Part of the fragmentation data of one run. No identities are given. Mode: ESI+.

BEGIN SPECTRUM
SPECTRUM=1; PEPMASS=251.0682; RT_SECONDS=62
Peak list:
- 251.0682	1000
- 236.0442	34
- 233.0935	34
- 229.0868	53
- 221.0688	48
- 195.0656	49
- 149.0223	37
- 127.0389	32
- 105.0324	43
- 83.0845	44
END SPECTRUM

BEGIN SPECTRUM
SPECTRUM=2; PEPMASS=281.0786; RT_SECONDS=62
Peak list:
- 281.0802	1000
- 269.1721	42
- 263.0654	42
- 263.0146	46
- 242.0491	47
- 165.0221	42
- 159.0000	46
- 136.0724	76
- 122.0303	45
- 119.0513	58
END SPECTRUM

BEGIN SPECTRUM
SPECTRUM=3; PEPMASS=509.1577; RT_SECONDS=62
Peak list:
- 299.0903	170
- 282.0847	163
- 281.0797	1000
- 269.0812	143
- 265.0925	47
- 252.0704	63
- 251.0677	509
- 225.0764	244
- 185.0402	54
- 183.0650	111
END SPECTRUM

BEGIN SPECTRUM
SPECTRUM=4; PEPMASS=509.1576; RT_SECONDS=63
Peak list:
- 299.0919	153
- 282.0833	143
- 281.0792	1000
- 269.0788	76
- 265.0887	44
- 252.0701	121
- 251.0690	582
- 225.0755	112
- 185.0441	43
- 183.0625	61
END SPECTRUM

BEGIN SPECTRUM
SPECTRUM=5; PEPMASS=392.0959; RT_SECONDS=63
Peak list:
- 392.0989	1000
- 349.1411	171
- 234.1138	113
- 230.0407	159
- 229.0807	91
- 216.9866	86
- 215.1385	88
- 189.0805	113
- 177.1230	85
- 163.0424	86
END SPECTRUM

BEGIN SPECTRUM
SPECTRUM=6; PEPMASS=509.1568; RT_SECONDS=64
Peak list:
- 299.0911	215
- 282.0816	170
- 281.0785	1000
- 269.0764	67
- 267.0984	47
- 252.0728	58
- 251.0694	433
- 188.0715	70
- 185.0396	53
- 147.0438	47
END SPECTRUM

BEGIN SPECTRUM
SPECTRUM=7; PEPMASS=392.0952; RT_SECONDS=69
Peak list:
- 392.0980	1000
- 347.1278	157
- 234.1146	139
- 234.0769	468
- 232.0986	459
- 230.0465	251
- 190.0871	145
- 189.0766	446
- 188.0706	222
- 147.0450	189
END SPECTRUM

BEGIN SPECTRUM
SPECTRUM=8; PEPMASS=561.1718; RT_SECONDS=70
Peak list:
- 206.1005	137
- 205.0977	1000
- 192.0648	77
- 189.0725	132
- 188.0704	986
- 170.0598	52
- 159.0884	42
- 146.0597	302
- 144.0797	62
- 118.0648	47
END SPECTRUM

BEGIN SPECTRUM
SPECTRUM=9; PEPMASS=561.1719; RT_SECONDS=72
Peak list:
- 206.0994	91
- 205.0978	768
- 192.0655	63
- 189.0740	126
- 188.0705	1000
- 170.0616	32
- 159.0926	67
- 146.0593	244
- 144.0798	73
- 118.0643	79
END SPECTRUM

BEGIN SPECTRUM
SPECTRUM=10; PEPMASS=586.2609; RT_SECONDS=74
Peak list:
- 382.1717	211
- 327.1601	97
- 221.1236	122
- 220.1183	1000
- 205.0970	286
- 202.1078	105
- 188.0709	531
- 184.0972	75
- 146.0587	146
- 90.0546	104
END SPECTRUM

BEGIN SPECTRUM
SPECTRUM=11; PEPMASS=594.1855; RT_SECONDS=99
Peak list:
- 594.1941	46
- 370.1201	44
- 369.1193	217
- 351.1085	59
- 208.0687	160
- 207.0660	1000
- 176.0412	28
- 175.0390	267
- 147.0438	70
- 119.0487	48
END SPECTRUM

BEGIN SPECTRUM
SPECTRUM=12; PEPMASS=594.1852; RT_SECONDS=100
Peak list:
- 591.2538	40
- 370.1212	50
- 369.1185	205
- 351.1053	42
- 208.0690	86
- 207.0656	1000
- 176.0696	87
- 175.0382	266
- 147.0433	65
- 119.0491	45
END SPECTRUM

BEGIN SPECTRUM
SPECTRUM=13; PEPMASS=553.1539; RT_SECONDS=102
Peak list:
- 553.1513	1000
- 550.2355	179
- 331.0991	171
- 327.1615	230
- 245.0457	136
- 229.0852	274
- 207.0660	284
- 176.0736	349
- 175.0391	167
- 121.0279	202
END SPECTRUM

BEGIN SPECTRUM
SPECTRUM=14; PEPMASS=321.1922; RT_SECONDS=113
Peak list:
- 321.1940	859
- 290.1542	71
- 281.0810	266
- 259.0890	98
- 248.1255	126
- 247.1434	57
- 178.0586	65
- 177.0539	1000
- 175.1160	53
- 145.0278	235
END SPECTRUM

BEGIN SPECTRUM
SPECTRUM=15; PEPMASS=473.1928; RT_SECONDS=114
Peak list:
- 473.1919	229
- 229.0853	93
- 223.0779	56
- 222.0766	137
- 207.0630	102
- 160.0754	96
- 153.0745	81
- 152.0705	1000
- 134.0606	558
- 121.0277	87
END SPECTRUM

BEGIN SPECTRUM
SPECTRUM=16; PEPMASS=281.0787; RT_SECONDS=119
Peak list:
- 281.0804	1000
- 190.0877	132
- 182.9971	123
- 134.0612	229
- 121.0632	127
- 121.0292	122
- 120.0779	166
- 120.0427	319
- 98.9748	134
- 86.0978	169
END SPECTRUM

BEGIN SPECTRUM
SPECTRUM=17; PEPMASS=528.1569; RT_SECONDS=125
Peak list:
- 528.1581	155
- 366.0996	98
- 246.0838	153
- 245.0810	1000
- 229.0853	158
- 223.0602	297
- 222.0758	960
- 207.0537	242
- 203.0703	229
- 175.0380	128
END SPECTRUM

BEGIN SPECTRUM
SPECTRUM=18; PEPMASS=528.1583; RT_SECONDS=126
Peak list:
- 528.1552	335
- 366.1013	186
- 246.0867	166
- 245.0805	960
- 223.0754	133
- 222.0765	1000
- 217.0867	88
- 207.0533	153
- 203.0708	288
- 175.0381	225
END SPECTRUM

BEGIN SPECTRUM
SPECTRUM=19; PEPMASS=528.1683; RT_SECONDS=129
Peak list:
- 528.1685	73
- 430.1809	33
- 249.1121	77
- 245.0811	33
- 223.0794	115
- 222.0763	1000
- 207.0524	157
- 203.0694	33
- 185.0984	27
- 127.0373	30
END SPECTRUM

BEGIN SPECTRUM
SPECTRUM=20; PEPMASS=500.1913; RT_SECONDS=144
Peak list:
- 500.1923	1000
- 381.1749	91
- 380.1712	425
- 259.0971	55
- 219.1212	54
- 218.1177	411
- 207.0641	46
- 200.1069	91
- 174.0901	55
- 121.0291	126
END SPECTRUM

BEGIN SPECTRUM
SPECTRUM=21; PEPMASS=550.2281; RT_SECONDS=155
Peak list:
- 243.1201	137
- 242.1178	672
- 225.1104	183
- 224.1078	1000
- 218.0806	46
- 203.0698	45
- 200.0719	64
- 192.0663	36
- 177.0475	31
- 105.0333	332
END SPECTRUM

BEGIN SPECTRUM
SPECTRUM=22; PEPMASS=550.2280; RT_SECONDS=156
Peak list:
- 362.1210	52
- 243.1222	116
- 242.1181	425
- 225.1110	184
- 224.1069	1000
- 221.1888	65
- 218.0827	159
- 207.0632	79
- 200.0714	105
- 105.0328	362
END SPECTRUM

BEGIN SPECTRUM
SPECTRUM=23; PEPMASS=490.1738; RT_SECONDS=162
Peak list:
- 409.1098	219
- 369.1198	253
- 328.1545	122
- 259.0956	108
- 229.0863	76
- 208.0684	139
- 207.0655	1000
- 177.0555	96
- 175.0386	239
- 161.0595	74
END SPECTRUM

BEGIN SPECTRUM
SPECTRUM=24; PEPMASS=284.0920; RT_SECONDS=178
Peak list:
- 284.0918	831
- 259.0699	171
- 256.0630	273
- 229.0703	135
- 228.0658	1000
- 216.0536	36
- 207.0617	97
- 186.0550	42
- 170.0608	27
- 121.0271	38
END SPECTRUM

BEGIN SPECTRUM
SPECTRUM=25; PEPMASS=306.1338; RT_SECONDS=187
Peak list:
- 306.1328	275
- 289.1264	172
- 288.1225	1000
- 260.1317	117
- 255.0912	104
- 247.0969	344
- 246.1145	64
- 229.0879	84
- 218.0813	253
- 188.0723	105
END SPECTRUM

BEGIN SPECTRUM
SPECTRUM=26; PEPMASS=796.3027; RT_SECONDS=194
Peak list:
- 692.2593	40
- 243.1232	94
- 242.1190	489
- 229.0859	36
- 225.1125	137
- 224.1073	1000
- 207.0652	140
- 175.0405	48
- 127.0391	83
- 105.0330	326
END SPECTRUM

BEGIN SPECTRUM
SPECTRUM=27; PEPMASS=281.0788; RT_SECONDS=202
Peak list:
- 281.0826	1000
- 279.0934	143
- 266.9875	155
- 238.1143	163
- 203.0208	136
- 201.1660	283
- 201.0080	155
- 198.0558	143
- 181.0959	136
- 180.0857	143
END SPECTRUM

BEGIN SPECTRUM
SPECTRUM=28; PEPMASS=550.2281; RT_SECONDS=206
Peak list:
- 550.2324	38
- 245.1367	195
- 244.1340	1000
- 207.0656	62
- 201.0555	41
- 189.0755	107
- 188.0706	902
- 176.0691	37
- 167.0688	57
- 134.0596	54
END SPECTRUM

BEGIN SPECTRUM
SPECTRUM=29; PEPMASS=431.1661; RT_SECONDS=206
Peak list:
- 431.1695	75
- 414.1300	57
- 274.0710	1000
- 272.0923	133
- 259.0472	48
- 257.0689	59
- 231.0510	231
- 184.1176	59
- 183.1143	646
- 168.0884	47
END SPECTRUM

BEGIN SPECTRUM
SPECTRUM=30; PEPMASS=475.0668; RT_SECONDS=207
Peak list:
- 475.0678	1000
- 371.0587	78
- 285.0725	89
- 267.0645	166
- 251.0690	39
- 229.0851	66
- 204.0738	34
- 203.0705	190
- 187.0400	34
- 175.0390	67
END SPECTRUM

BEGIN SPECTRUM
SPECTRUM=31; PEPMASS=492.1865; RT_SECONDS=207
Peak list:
- 246.1408	31
- 245.1382	152
- 245.0802	64
- 244.1339	1000
- 244.0608	38
- 229.0871	55
- 190.0850	41
- 189.0730	82
- 188.0704	708
- 134.0596	48
END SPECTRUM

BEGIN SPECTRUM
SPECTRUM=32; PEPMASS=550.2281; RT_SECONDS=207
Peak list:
- 547.1909	60
- 367.1193	137
- 302.1017	63
- 245.1363	122
- 244.1344	1000
- 207.0625	117
- 201.0536	71
- 189.0717	94
- 188.0703	601
- 167.0710	110
END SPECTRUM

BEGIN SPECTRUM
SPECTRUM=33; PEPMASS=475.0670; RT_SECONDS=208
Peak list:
- 475.0695	1000
- 459.2784	67
- 371.0559	98
- 343.0674	50
- 285.0721	94
- 267.0639	200
- 231.1033	95
- 229.0853	228
- 203.0710	203
- 175.0389	186
END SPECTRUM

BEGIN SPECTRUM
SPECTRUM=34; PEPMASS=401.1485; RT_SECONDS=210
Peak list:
- 231.0831	12
- 230.0801	101
- 213.0718	117
- 212.0684	1000
END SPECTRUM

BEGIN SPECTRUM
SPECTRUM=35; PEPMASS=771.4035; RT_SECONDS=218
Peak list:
- 771.4060	1000
- 754.3954	198
- 753.3981	461
- 245.0807	368
- 229.0847	411
- 224.1056	185
- 207.0641	474
- 197.1299	336
- 169.1343	510
- 136.0747	173
END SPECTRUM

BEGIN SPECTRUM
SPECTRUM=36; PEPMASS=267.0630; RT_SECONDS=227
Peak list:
- 267.0643	1000
- 251.1245	29
- 250.1230	301
- 249.1095	52
- 222.1302	26
- 220.0742	33
- 207.1017	76
- 168.0849	35
- 156.0793	57
- 149.0607	25
END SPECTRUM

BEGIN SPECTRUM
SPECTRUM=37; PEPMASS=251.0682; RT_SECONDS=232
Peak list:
- 251.0699	1000
- 219.0656	292
- 209.1536	182
- 202.0501	178
- 201.1656	174
- 195.0670	233
- 189.0791	225
- 160.0802	169
- 145.0647	258
- 114.0625	186
END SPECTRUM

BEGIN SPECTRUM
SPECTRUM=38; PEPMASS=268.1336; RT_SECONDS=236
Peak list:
- 268.1347	1000
- 244.0689	137
- 220.1169	144
- 198.1251	188
- 187.0927	132
- 184.0768	153
- 181.0890	250
- 169.1131	130
- 157.0875	132
- 121.0272	148
END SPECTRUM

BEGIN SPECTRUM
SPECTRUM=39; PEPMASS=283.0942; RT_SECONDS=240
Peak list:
- 283.0948	444
- 266.1555	91
- 226.1233	61
- 210.1282	47
- 197.1158	113
- 196.1124	1000
- 183.1044	48
- 182.0955	48
- 181.0876	190
- 180.0802	82
END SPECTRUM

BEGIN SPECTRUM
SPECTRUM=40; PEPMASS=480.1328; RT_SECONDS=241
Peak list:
- 480.1310	212
- 304.1013	31
- 273.1318	175
- 272.1282	1000
- 251.0651	35
- 244.1342	98
- 239.0942	85
- 202.0859	167
- 190.0872	31
- 172.0735	61
END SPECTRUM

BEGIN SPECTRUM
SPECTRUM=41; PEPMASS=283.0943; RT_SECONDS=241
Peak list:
- 283.0943	618
- 266.1536	130
- 264.1007	40
- 226.1224	45
- 210.1276	39
- 197.1156	107
- 196.1120	1000
- 194.0976	36
- 181.0886	184
- 180.0813	134
END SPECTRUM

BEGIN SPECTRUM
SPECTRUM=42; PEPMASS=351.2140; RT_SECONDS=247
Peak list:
- 351.2141	1000
- 349.1410	195
- 349.0567	23
- 333.1117	23
- 313.0206	18
- 312.0137	64
- 293.1384	18
- 270.0208	25
- 161.0833	18
- 119.0859	18
END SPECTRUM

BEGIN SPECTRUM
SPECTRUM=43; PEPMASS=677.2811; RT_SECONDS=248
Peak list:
- 677.2783	1000
- 659.2752	138
- 617.2654	86
- 599.2458	123
- 455.2115	75
- 345.2037	80
- 288.0872	95
- 175.0752	77
- 133.1018	84
- 127.0387	96
END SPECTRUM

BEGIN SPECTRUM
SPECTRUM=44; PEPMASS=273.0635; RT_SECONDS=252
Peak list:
- 273.0614	1000
- 257.0681	62
- 256.1336	172
- 230.0440	90
- 226.0848	56
- 219.0293	233
- 216.0666	77
- 211.0642	56
- 202.0867	87
- 191.0351	53
END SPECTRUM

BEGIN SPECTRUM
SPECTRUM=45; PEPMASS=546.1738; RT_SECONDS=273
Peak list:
- 304.1074	17
- 303.1033	174
- 302.1006	1000
- 286.0746	12
- 285.0757	61
- 268.0668	55
- 267.0638	331
- 245.0803	19
END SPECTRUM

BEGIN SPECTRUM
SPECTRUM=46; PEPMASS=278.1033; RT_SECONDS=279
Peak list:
- 278.1068	130
- 167.0544	135
- 166.0499	1000
- 148.0376	54
- 133.0282	39
- 121.0277	164
- 113.0594	236
- 95.0486	36
- 85.0647	26
- 81.0332	41
END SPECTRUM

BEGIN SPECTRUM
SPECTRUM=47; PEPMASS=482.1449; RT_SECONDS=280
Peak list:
- 482.1462	1000
- 274.0690	54
- 273.0601	94
- 272.0554	749
- 259.0974	110
- 257.0668	57
- 252.0718	110
- 251.0689	485
- 245.0638	96
- 244.0609	693
END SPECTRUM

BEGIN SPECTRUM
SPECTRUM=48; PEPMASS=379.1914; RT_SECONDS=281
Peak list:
- 379.1918	116
- 313.1412	10
- 161.0051	33
- 160.0112	57
- 159.0086	1000
- 95.0100	101
END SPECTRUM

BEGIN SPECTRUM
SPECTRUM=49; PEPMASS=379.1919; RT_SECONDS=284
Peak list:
- 379.1935	108
- 314.1477	31
- 313.1418	125
- 277.1777	68
- 259.0911	33
- 257.0842	36
- 161.0053	51
- 160.0096	66
- 159.0083	1000
- 95.0110	55
END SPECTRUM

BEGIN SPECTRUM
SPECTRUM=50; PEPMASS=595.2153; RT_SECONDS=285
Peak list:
- 374.1268	536
- 366.1250	132
- 365.1226	1000
- 268.0862	281
- 259.0790	176
- 250.0755	276
- 249.0583	192
- 240.0541	207
- 231.0493	156
- 222.0437	125
END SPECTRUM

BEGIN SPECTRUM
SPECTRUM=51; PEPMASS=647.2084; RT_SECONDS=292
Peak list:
- 647.2076	738
- 400.1569	184
- 399.1534	668
- 349.1437	231
- 302.1031	167
- 245.0804	82
- 152.0708	270
- 135.0627	140
- 134.0603	1000
- 127.0406	118
END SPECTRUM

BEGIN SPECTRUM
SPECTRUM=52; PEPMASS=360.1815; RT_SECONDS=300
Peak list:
- 360.1822	666
- 289.1077	58
- 276.1237	132
- 259.1151	114
- 258.1137	1000
- 240.1015	36
- 233.0449	48
- 216.0661	59
- 204.0668	89
- 150.0550	33
END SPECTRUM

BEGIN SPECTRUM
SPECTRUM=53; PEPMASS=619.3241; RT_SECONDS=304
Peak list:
- 362.2409	174
- 361.2351	1000
- 345.1320	419
- 285.1144	161
- 283.0947	715
- 259.1666	344
- 205.0498	174
- 184.0840	147
- 183.0805	298
- 181.0856	138
END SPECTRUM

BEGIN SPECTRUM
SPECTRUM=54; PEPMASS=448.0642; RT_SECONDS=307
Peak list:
- 448.0643	171
- 428.1493	89
- 410.1452	44
- 281.0782	314
- 201.1139	50
- 200.1061	199
- 196.0032	50
- 195.0120	122
- 194.0098	1000
- 165.9773	54
END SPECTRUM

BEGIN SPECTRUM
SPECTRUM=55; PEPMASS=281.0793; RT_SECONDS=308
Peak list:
- 281.0754	1000
- 279.1722	115
- 264.2324	96
- 264.1371	82
- 196.1147	90
- 193.0906	113
- 191.0898	80
- 186.0971	86
- 181.0896	164
- 115.0757	82
END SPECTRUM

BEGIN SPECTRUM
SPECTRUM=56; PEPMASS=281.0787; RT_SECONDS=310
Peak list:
- 281.0812	1000
- 233.1274	188
- 220.1123	168
- 219.0993	178
- 191.1807	135
- 180.0801	231
- 178.0689	145
- 177.0442	149
- 169.0873	139
- 85.9361	142
END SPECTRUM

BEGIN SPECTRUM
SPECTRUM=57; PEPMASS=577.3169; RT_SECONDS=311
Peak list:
- 577.3150	1000
- 349.1412	288
- 284.1657	385
- 266.1561	572
- 238.1565	181
- 224.1069	138
- 196.1115	915
- 182.0937	139
- 181.0885	698
- 134.0593	192
END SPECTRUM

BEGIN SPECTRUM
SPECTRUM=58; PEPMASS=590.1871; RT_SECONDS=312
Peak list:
- 590.1883	284
- 588.4048	227
- 588.1702	382
- 342.1363	579
- 340.1183	664
- 330.1595	766
- 244.0592	241
- 228.0658	234
- 204.1037	728
- 120.0446	1000
END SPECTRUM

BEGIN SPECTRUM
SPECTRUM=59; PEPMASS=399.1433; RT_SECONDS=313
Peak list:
- 399.1456	1000
- 397.2764	40
- 373.0895	173
- 330.0706	44
- 234.1126	114
- 187.0756	61
- 169.0657	45
- 168.0657	121
- 167.0566	61
- 150.0561	328
END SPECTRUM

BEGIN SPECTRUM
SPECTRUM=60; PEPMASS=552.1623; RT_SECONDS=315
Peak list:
- 376.0657	41
- 325.0886	153
- 324.0854	1000
- 302.1029	192
- 286.0688	36
- 269.0739	65
- 265.0834	36
- 258.0773	85
- 252.0753	52
- 251.0669	107
END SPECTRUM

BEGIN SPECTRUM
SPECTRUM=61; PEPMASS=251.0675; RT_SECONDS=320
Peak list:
- 251.0684	1000
- 233.1149	6
- 152.0730	12
- 135.0654	15
- 134.0594	59
- 116.0489	7
- 99.0430	12
END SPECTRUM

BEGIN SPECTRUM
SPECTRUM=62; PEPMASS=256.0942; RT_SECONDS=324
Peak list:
- 256.0962	410
- 244.0701	203
- 229.0477	1000
- 227.0703	327
- 217.0498	134
- 205.0472	164
- 201.0544	151
- 199.0760	112
- 189.0542	150
- 173.0598	148
END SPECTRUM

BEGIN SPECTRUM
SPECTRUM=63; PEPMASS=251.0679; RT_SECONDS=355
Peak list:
- 251.0686	1000
- 239.1131	54
- 233.0821	93
- 220.9742	54
- 214.1661	60
- 200.0670	73
- 195.0605	54
- 194.0988	106
- 151.0875	200
- 87.0426	60
END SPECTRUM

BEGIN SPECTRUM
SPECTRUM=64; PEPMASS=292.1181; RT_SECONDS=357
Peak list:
- 292.1151	92
- 290.0803	107
- 269.0758	122
- 252.0728	151
- 251.0672	1000
- 211.0628	112
- 180.0661	516
- 121.0274	159
- 113.0607	326
- 86.0237	178
END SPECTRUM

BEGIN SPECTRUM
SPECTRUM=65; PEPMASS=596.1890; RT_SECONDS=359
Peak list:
- 557.2782	89
- 367.1905	210
- 339.1033	176
- 338.1002	1000
- 316.1167	67
- 299.0894	107
- 282.0804	118
- 281.0782	679
- 195.0659	64
- 95.0478	52
END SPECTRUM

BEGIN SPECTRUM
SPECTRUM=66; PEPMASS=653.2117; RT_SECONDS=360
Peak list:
- 397.1647	43
- 340.1064	28
- 339.1059	166
- 338.1014	1000
- 337.1395	27
- 336.2188	33
- 335.2209	166
- 316.1187	33
- 308.0916	28
- 243.1012	42
END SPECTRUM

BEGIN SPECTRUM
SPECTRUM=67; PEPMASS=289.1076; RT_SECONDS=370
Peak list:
- 289.1085	1000
- 287.1127	390
- 275.0739	112
- 274.0828	96
- 272.0868	208
- 271.0830	144
- 266.0719	77
- 259.0584	111
- 243.0818	78
- 229.0848	262
END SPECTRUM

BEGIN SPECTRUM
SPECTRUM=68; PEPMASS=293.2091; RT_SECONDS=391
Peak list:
- 293.2092	1000
- 278.0747	65
- 276.2698	70
- 269.0808	83
- 252.0361	44
- 251.0674	804
- 229.0911	60
- 190.1213	53
- 134.0585	44
- 93.0694	115
END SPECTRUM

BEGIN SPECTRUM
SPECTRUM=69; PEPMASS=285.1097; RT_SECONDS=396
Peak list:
- 282.1049	1000
- 273.0712	558
- 271.0885	346
- 270.0765	688
- 266.1552	535
- 245.1157	350
- 243.0808	331
- 235.1364	708
- 229.0835	489
- 196.1115	415
END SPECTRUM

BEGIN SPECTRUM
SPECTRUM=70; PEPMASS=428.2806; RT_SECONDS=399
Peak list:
- 428.2815	1000
- 267.1431	27
- 266.1396	135
- 207.1024	77
- 180.0665	166
- 166.0499	41
- 164.0709	48
- 122.0313	58
- 121.0287	819
- 107.0488	31
END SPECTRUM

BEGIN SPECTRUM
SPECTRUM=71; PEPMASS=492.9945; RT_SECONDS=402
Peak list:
- 492.9951	1000
- 491.0299	51
- 490.1859	12
- 490.0331	10
- 473.0194	13
- 339.9953	13
- 265.9983	31
- 264.9934	211
- 251.9863	16
- 250.9812	68
END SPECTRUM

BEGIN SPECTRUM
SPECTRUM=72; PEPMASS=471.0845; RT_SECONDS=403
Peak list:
- 471.0835	1000
- 348.9989	161
- 297.0859	274
- 269.0641	266
- 255.0453	144
- 245.0328	142
- 203.0277	518
- 189.0163	829
- 175.0032	372
- 131.0215	124
END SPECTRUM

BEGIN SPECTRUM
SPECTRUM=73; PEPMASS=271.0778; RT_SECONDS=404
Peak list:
- 271.0780	1000
- 255.0850	65
- 252.1883	113
- 251.1817	83
- 243.0871	68
- 229.0703	59
- 229.0346	130
- 217.0350	87
- 215.0218	118
- 173.0507	75
END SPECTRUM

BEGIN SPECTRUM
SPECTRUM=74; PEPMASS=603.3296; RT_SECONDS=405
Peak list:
- 488.1888	21
- 341.1241	12
- 336.1307	15
- 335.1249	101
- 313.1434	22
- 293.1990	14
- 292.1970	177
- 291.1937	1000
END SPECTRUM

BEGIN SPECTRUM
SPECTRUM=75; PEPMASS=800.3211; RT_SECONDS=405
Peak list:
- 644.2478	216
- 493.1625	546
- 489.1920	302
- 488.6870	557
- 488.1832	1000
- 341.1227	358
- 332.1196	233
- 324.1239	236
- 313.1435	702
- 265.0835	264
END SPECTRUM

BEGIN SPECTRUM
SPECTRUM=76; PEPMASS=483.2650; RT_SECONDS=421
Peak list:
- 483.2655	99
- 273.1039	46
- 266.1555	58
- 259.0977	40
- 201.1108	169
- 200.1078	1000
- 196.1123	145
- 182.0959	86
- 181.0896	112
- 158.0602	120
END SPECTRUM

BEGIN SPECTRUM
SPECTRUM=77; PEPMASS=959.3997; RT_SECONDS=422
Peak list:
- 648.2702	41
- 647.2637	135
- 505.2455	53
- 494.1688	35
- 493.1636	120
- 354.1419	39
- 353.1372	171
- 337.1369	34
- 336.1310	186
- 335.1265	1000
END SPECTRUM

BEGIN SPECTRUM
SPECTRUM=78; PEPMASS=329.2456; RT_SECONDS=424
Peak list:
- 329.2461	1000
- 327.1596	298
- 297.1134	69
- 287.1656	40
- 285.1125	60
- 273.0749	37
- 271.0964	86
- 245.1899	37
- 239.0716	116
- 227.0689	37
END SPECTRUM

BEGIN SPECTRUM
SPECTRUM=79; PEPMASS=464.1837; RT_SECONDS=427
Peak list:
- 464.1841	699
- 267.0885	18
- 266.0894	117
- 265.0845	1000
- 240.1048	19
- 222.0900	189
- 200.1076	41
- 196.1100	16
- 120.0468	28
- 116.0724	21
END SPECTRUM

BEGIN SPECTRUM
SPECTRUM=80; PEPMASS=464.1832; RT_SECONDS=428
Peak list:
- 464.1824	1000
- 423.2078	74
- 266.0872	160
- 265.0854	977
- 243.1000	74
- 229.0880	96
- 222.0911	149
- 201.1127	166
- 200.1070	299
- 121.0276	89
END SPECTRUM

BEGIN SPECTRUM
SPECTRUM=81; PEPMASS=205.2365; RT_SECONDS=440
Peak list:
- 205.2372	1000
- 149.1627	400
- 135.1435	185
- 123.1414	187
- 121.1255	539
- 109.1235	325
- 107.1076	156
- 95.1049	344
- 93.0884	81
- 81.0861	178
END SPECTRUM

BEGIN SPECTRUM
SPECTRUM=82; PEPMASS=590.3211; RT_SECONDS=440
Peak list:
- 590.3238	1000
- 519.3322	205
- 485.4240	193
- 332.2958	192
- 331.2918	634
- 324.1900	563
- 275.1438	150
- 245.1289	197
- 243.2214	252
- 233.1286	398
END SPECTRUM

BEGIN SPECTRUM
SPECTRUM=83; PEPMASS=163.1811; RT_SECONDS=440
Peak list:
- 163.1815	1000
- 135.1443	44
- 121.1250	72
- 108.1088	27
- 107.1071	751
- 95.1049	60
- 93.0888	52
- 83.1037	22
- 81.0865	382
- 79.0702	75
END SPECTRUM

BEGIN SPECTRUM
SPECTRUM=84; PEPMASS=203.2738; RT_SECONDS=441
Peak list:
- 161.2072	443
- 147.1852	1000
- 135.1805	232
- 133.1627	566
- 121.1569	450
- 119.1405	625
- 107.1346	313
- 105.1188	447
- 95.1297	989
- 81.1073	316
END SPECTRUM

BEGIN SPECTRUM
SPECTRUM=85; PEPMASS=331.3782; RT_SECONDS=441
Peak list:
- 331.3795	343
- 273.2037	98
- 244.2897	143
- 243.2855	1000
- 169.1610	82
- 119.1395	83
- 111.0933	647
- 107.1347	90
- 81.1087	87
- 81.0688	964
END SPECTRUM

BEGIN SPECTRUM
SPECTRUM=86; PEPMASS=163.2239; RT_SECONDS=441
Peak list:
- 135.1800	71
- 121.1565	77
- 108.1381	49
- 107.1351	1000
- 105.1182	19
- 95.1295	91
- 93.1135	71
- 82.1111	18
- 81.1076	578
- 79.0905	126
END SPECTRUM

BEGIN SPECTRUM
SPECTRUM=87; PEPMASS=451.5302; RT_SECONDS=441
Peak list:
- 451.5280	1000
- 433.5152	353
- 393.4262	259
- 307.3493	192
- 175.1935	208
- 161.2091	137
- 145.1667	141
- 121.1565	159
- 115.1275	151
- 95.0927	123
END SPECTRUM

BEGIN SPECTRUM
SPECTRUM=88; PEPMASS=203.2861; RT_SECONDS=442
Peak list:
- 147.1945	1000
- 134.1762	84
- 133.1709	618
- 120.1530	59
- 119.1474	540
- 107.1413	199
- 106.1294	51
- 105.1246	352
- 93.1193	309
- 81.1130	251
END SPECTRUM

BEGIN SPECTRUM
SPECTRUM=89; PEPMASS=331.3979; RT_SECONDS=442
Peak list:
- 331.3980	360
- 329.3116	283
- 273.2186	606
- 243.2999	1000
- 231.1506	201
- 217.1264	352
- 111.1001	694
- 107.1417	160
- 81.1127	122
- 81.0738	778
END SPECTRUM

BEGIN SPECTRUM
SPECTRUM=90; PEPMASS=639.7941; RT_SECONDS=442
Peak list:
- 338.2783	52
- 332.4027	210
- 331.3985	1000
- 310.2695	25
- 244.3045	48
- 243.3006	304
- 169.1729	61
- 147.1938	25
- 111.1000	131
- 81.0736	213
END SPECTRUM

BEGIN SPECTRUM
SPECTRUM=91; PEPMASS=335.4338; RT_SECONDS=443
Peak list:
- 314.3431	287
- 173.1857	261
- 169.2093	299
- 147.1938	410
- 133.1699	366
- 121.1639	422
- 107.1411	408
- 93.1176	605
- 81.1122	1000
- 79.0958	398
END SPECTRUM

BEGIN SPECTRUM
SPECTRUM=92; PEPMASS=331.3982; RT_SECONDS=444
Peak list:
- 331.4015	79
- 329.3123	366
- 274.2256	141
- 273.2190	1000
- 243.2989	206
- 231.1503	130
- 217.1626	108
- 217.1266	386
- 111.0997	132
- 81.0733	136
END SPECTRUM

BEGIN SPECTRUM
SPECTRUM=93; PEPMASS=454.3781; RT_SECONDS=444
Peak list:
- 454.3790	1000
- 293.1978	78
- 292.1949	404
- 229.1453	53
- 180.1130	310
- 175.0851	52
- 164.1134	87
- 121.0601	165
- 113.0889	43
- 86.0464	78
END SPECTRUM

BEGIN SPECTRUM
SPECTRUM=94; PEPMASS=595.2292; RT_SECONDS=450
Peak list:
- 595.2293	1000
- 577.2205	60
- 552.3351	48
- 551.3358	126
- 521.1546	48
- 335.1253	37
- 313.1428	50
- 295.0936	43
- 267.0620	101
- 257.0791	38
END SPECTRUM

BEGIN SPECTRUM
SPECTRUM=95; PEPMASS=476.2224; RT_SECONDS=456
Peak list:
- 476.2222	945
- 474.3793	461
- 342.1122	213
- 269.0798	204
- 252.1410	158
- 251.0685	1000
- 237.1486	158
- 236.1473	578
- 187.0400	168
- 134.0603	183
END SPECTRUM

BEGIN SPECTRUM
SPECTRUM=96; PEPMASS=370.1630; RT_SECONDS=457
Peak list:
- 370.1629	895
- 368.1505	1000
- 354.2025	53
- 352.1154	52
- 339.1043	82
- 338.1032	231
- 315.1056	58
- 314.1035	177
- 299.0765	50
- 298.0708	72
END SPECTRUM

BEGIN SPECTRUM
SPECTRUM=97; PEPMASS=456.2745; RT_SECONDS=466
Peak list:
- 456.2743	1000
- 294.1337	117
- 235.0960	42
- 229.0850	120
- 180.0630	24
- 161.1328	25
- 159.0787	23
- 121.0284	25
- 116.0789	32
- 115.0751	703
END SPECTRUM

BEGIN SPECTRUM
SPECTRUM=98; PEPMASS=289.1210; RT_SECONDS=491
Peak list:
- 289.1189	470
- 275.0783	61
- 273.0611	114
- 251.0691	142
- 249.0980	144
- 248.0951	1000
- 247.0890	245
- 232.0985	144
- 229.0841	273
- 219.0914	396
END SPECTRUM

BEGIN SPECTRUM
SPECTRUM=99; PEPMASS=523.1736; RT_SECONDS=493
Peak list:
- 523.1737	1000
- 299.0882	17
- 282.0814	47
- 281.0791	121
- 266.0864	52
- 265.0838	282
- 260.1061	14
- 229.0885	26
- 226.1269	22
- 189.0539	14
END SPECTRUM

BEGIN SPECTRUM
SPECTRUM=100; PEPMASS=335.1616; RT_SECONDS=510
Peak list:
- 335.1642	1000
- 333.2068	464
- 317.2474	579
- 259.0929	333
- 215.1821	317
- 184.1201	322
- 135.1166	683
- 109.1011	470
- 107.0828	393
- 83.0854	410
END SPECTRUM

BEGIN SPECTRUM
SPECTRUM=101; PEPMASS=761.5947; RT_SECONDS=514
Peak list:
- 382.3047	239
- 381.3013	1000
- 339.2441	170
- 313.2209	93
- 273.1803	116
- 259.1615	284
- 247.1584	99
- 217.1030	74
- 203.0836	123
- 135.1508	121
END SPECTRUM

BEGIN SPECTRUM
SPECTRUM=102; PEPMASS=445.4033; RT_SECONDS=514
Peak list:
- 445.4030	665
- 404.2925	260
- 403.2875	756
- 344.3128	197
- 343.3102	1000
- 285.2533	494
- 241.2134	188
- 201.2148	127
- 125.0884	180
- 81.0516	196
END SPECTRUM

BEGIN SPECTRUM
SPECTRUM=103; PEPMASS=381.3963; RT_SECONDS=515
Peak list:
- 381.3969	961
- 339.3281	348
- 314.3057	168
- 313.2998	1000
- 273.2492	227
- 259.2260	552
- 257.2096	381
- 247.2202	184
- 217.1575	148
- 203.1352	229
END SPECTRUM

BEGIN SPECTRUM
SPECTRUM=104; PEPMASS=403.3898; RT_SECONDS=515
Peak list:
- 403.3891	1000
- 401.4935	38
- 336.2966	140
- 335.2914	699
- 334.2861	286
- 319.2561	73
- 259.2825	57
- 229.1972	53
- 186.1752	44
- 85.1064	47
END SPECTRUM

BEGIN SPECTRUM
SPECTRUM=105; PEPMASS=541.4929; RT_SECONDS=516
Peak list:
- 541.4887	278
- 486.4047	77
- 485.4019	340
- 323.2884	64
- 314.3046	150
- 313.3005	1000
- 281.2190	180
- 271.2313	109
- 257.2089	248
- 239.1896	218
END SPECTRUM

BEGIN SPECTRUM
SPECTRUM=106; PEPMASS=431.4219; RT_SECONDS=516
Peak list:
- 431.4242	255
- 414.4021	160
- 413.4032	716
- 327.3716	122
- 312.2853	152
- 311.2839	780
- 270.2791	114
- 256.1977	154
- 255.1917	1000
- 227.1815	247
END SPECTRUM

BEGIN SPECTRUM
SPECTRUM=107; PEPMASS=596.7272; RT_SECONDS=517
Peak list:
- 596.7266	1000
- 550.5728	228
- 538.6634	92
- 537.6631	195
- 313.3002	374
- 266.2856	76
- 257.2098	122
- 245.2030	104
- 196.2096	97
- 83.0905	108
END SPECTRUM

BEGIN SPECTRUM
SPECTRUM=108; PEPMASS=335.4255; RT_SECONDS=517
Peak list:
- 278.2876	233
- 247.2917	270
- 239.2870	156
- 195.1992	213
- 121.1608	204
- 111.1330	160
- 96.1351	148
- 95.1325	1000
- 93.1174	192
- 81.1108	702
END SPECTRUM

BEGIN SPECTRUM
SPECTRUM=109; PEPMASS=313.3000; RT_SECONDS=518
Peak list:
- 313.3004	1000
- 271.2317	133
- 258.2139	137
- 257.2094	857
- 239.1903	50
- 229.2015	53
- 217.1572	35
- 215.1781	115
- 215.1422	169
- 201.1551	44
END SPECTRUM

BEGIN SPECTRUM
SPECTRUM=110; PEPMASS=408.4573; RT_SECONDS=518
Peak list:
- 408.4575	1000
- 247.2395	90
- 246.2353	610
- 230.2320	62
- 187.1689	170
- 180.1543	100
- 173.1822	61
- 152.1463	60
- 121.0889	116
- 86.0660	64
END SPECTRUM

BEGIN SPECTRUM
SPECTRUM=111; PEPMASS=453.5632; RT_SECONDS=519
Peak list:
- 381.4699	1000
- 363.4493	362
- 337.4200	244
- 229.2016	514
- 187.2428	426
- 159.1971	282
- 145.1731	282
- 133.1694	322
- 131.1498	192
- 119.1447	251
END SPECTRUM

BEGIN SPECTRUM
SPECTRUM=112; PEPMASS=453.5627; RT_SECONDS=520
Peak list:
- 381.4679	1000
- 229.2001	549
- 199.2472	196
- 187.2428	242
- 173.2198	306
- 159.1956	274
- 147.1914	203
- 145.1752	285
- 133.1685	235
- 119.1435	312
END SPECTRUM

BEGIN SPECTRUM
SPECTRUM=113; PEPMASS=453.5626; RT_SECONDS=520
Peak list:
- 381.4685	1000
- 363.4485	399
- 229.1976	257
- 199.2485	155
- 187.2416	177
- 175.1991	206
- 159.1949	157
- 145.1746	279
- 131.1512	148
- 121.1622	144
END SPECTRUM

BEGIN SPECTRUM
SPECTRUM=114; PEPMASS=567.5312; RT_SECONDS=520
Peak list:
- 567.5293	1000
- 512.4772	109
- 511.4749	337
- 510.4644	245
- 509.4625	977
- 495.4364	112
- 481.4124	117
- 479.3985	256
- 449.3342	167
- 326.2671	118
END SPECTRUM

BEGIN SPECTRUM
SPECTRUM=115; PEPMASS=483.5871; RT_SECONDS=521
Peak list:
- 483.5874	658
- 381.4687	861
- 363.4488	1000
- 337.3759	192
- 259.2266	635
- 189.1479	184
- 161.1773	552
- 147.1915	198
- 133.1682	235
- 119.1449	234
END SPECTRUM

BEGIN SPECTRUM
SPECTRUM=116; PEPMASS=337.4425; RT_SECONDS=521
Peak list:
- 316.8272	735
- 315.3292	687
- 306.7489	747
- 306.3131	735
- 293.2118	747
- 263.3093	1000
- 212.2591	868
- 185.2321	843
- 157.1794	687
- 141.1406	807
END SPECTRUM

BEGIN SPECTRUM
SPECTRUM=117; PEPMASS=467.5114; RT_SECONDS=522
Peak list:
- 467.5118	61
- 450.4960	103
- 449.4940	306
- 251.2899	46
- 250.2859	171
- 247.2204	165
- 230.2050	112
- 229.2008	1000
- 211.1810	95
- 121.1615	47
END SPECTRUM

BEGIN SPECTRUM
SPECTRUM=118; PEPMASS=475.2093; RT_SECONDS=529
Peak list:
- 475.2094	1000
- 473.2676	175
- 313.1439	87
- 250.1601	96
- 229.0841	191
- 227.1749	173
- 199.1801	290
- 169.1207	117
- 154.1576	111
- 86.0963	710
END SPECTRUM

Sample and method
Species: Citrus sinensis
MS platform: maXis 4G
Preparation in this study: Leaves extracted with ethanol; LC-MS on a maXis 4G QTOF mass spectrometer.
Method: maXis 4G LC-MS
Material: leaf
Extract: ethanol
Title: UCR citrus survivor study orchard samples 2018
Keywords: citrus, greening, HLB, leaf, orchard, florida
